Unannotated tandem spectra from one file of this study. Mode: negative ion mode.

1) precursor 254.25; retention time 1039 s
> 25 %: [254.25]
≤ 5 %: [254.22	243.51	236.23	211.02	206.69	204.54	201.05	195.54	193.18	191.69	189.70	180.03	177.82	175.17	172.90	169.58	113.72]

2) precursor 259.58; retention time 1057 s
> 25 %: [158.93	78.96]
5–25 %: [118.94]

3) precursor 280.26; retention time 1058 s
> 25 %: [280.26]
≤ 5 %: [280.34	280.31	280.29	280.24	280.22	280.21	263.23	216.82	214.08	211.20	209.16	201.89	199.91	189.57	188.05	125.92	78.96]

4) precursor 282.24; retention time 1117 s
> 25 %: [282.24]
5–25 %: [237.22]
≤ 5 %: [255.23	236.24	235.21	78.96]
